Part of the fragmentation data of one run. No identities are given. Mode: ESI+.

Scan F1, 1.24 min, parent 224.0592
56.943|1.38
62.019|4.40
72.938|5.72
90.948|1.37
97.969|2.35
109.072|1.55
113.964|39.94
131.975|4.14
141.959|47.27
155.975|2.17
159.969|16.49
177.958|1.23
182.986|1.53
186.086|10.38
187.094|27.00
200.973|1.72
224.060|100.00

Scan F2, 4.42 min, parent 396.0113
58.996|2.37
253.989|2.01
272.002|7.13
308.980|3.48
326.990|46.39
345.000|100.00
354.985|2.32
363.011|10.93
368.018|2.48
372.995|6.12

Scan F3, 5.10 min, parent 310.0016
126.982|5.89
127.017|6.91
238.086|31.32
282.077|33.04
310.004|100.00

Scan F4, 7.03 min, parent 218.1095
56.965|0.89
128.951|1.26
131.002|7.21
135.927|1.27
149.012|8.54
167.023|0.93
176.972|4.17
177.007|10.07
194.982|0.52
203.086|20.15
218.109|100.00

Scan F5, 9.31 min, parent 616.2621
268.097|100.00
286.108|25.24
300.123|35.35

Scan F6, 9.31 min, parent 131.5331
78.999|8.11
79.018|6.14
88.004|100.00
97.010|24.00
111.020|5.06
113.964|2.39
115.964|28.37
116.972|2.79

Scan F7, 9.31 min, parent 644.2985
268.097|100.00
286.108|21.98
300.124|45.39

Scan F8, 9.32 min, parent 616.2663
268.097|100.00
286.108|23.39
300.123|35.38

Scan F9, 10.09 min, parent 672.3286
268.097|100.00
286.108|16.93
314.139|38.84

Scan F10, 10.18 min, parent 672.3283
268.097|100.00
286.108|23.77
314.139|53.47

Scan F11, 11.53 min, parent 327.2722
57.070|2.75
69.070|4.28
77.006|47.68
81.070|2.67
83.086|4.23
89.060|2.39
90.977|6.20
95.016|100.00
95.086|2.29
97.102|5.41
118.032|10.08
147.085|3.06
309.262|4.30
327.272|47.27

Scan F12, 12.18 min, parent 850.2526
73.047|69.48
91.058|50.24
149.045|21.36
167.056|18.41
223.064|22.08
225.044|18.90
239.097|9.34
268.980|5.56
281.052|13.82
285.010|55.47
297.085|7.72
299.062|47.05
341.021|6.20
355.071|100.00
359.029|32.40
371.103|29.83
429.088|15.45
445.118|8.43

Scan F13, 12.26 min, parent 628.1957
73.047|67.38
91.058|58.54
114.074|5.82
149.045|14.39
167.056|10.01
223.064|60.64
225.043|30.76
227.023|6.39
268.978|8.36
281.051|14.71
285.010|61.62
297.082|7.23
299.062|42.50
341.018|4.16
355.070|100.00
359.029|17.68
371.102|34.91
429.090|7.40

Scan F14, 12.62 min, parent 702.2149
73.047|82.37
90.977|16.69
91.058|78.96
149.045|22.86
158.964|19.10
167.056|30.57
223.064|55.96
225.043|39.67
226.952|25.37
281.051|16.00
285.010|68.70
297.082|12.88
299.062|62.26
341.018|9.55
355.071|100.00
359.029|46.26
371.101|31.30
429.090|22.20

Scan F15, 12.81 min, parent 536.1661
73.047|17.65
91.058|13.13
114.073|2.35
149.045|32.18
167.056|30.37
221.085|5.94
223.064|5.09
225.043|6.68
239.096|8.03
281.052|28.91
283.032|5.86
299.062|100.00
322.078|2.11
344.977|12.81
359.030|7.14
415.038|8.48
503.107|2.92

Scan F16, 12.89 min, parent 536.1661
73.047|17.19
91.058|12.34
149.045|35.52
167.056|27.51
221.084|5.45
223.064|5.50
225.043|5.42
239.095|8.28
281.052|29.42
283.032|5.49
299.062|100.00
344.977|11.68
359.030|6.27
415.038|9.43

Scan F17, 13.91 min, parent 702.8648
90.977|64.55
158.964|60.84
226.952|100.00
362.926|13.15
466.745|2.24
479.132|2.31

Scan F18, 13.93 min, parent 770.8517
90.977|48.95
158.964|56.93
226.952|100.00
294.939|2.28
362.926|11.64
410.877|2.06
430.916|3.47

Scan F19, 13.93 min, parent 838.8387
90.977|42.82
158.964|59.13
173.199|2.12
226.952|100.00
362.927|12.29
413.233|2.08
430.915|5.97
538.004|2.09

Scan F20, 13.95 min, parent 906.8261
90.977|40.26
91.886|3.31
91.891|2.15
158.964|55.18
226.952|100.00
362.927|12.90
430.915|7.21
572.872|2.34
757.218|2.24

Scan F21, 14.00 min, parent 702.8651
90.977|49.88
158.964|56.69
226.952|100.00
294.942|2.55
362.926|14.07
430.915|3.78
449.664|2.09
464.421|2.16
488.006|2.01

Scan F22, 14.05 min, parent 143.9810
56.965|11.71
61.008|8.50
70.013|65.09
71.011|4.67
79.018|100.00
80.016|7.95
82.023|6.88
88.023|19.14
91.028|14.93
100.033|2.74
102.034|2.92
102.954|4.35
120.965|16.04

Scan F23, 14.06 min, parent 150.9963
68.943|9.20
68.983|4.71
77.999|41.63
78.014|7.01
82.014|15.42
87.004|96.14
89.008|42.36
98.014|100.00
100.025|24.48
105.004|7.50
110.009|25.05
110.020|20.61
112.967|70.80
113.964|80.42
128.019|55.27
130.978|5.09
131.974|16.89
141.984|5.59

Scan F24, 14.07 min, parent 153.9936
71.941|38.38
80.996|9.14
89.002|32.28
90.001|61.38
92.006|23.69
98.007|4.67
99.006|10.21
101.011|100.00
112.018|13.24
112.967|65.87
113.017|33.03
117.960|13.75
118.960|4.89
119.957|18.79
130.977|6.27
135.970|7.34
137.968|10.97
142.973|7.25

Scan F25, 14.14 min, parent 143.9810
56.965|15.53
61.008|12.57
70.013|83.06
71.011|6.36
79.018|100.00
80.016|7.93
82.023|8.83
88.023|14.93
91.028|15.65
102.034|3.12
120.965|4.79

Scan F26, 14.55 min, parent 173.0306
72.937|2.43
80.993|2.38
90.903|3.13
99.003|8.39
104.009|5.79
113.964|8.61
122.019|57.18
130.967|3.32
131.930|7.75
131.966|2.05
132.004|52.34
148.977|2.22
149.941|7.48
149.981|2.78
150.014|100.00
173.031|4.08

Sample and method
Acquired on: Q Exactive
Preparation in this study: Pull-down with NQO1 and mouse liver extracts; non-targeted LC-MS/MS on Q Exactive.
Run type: pooled QC
Project: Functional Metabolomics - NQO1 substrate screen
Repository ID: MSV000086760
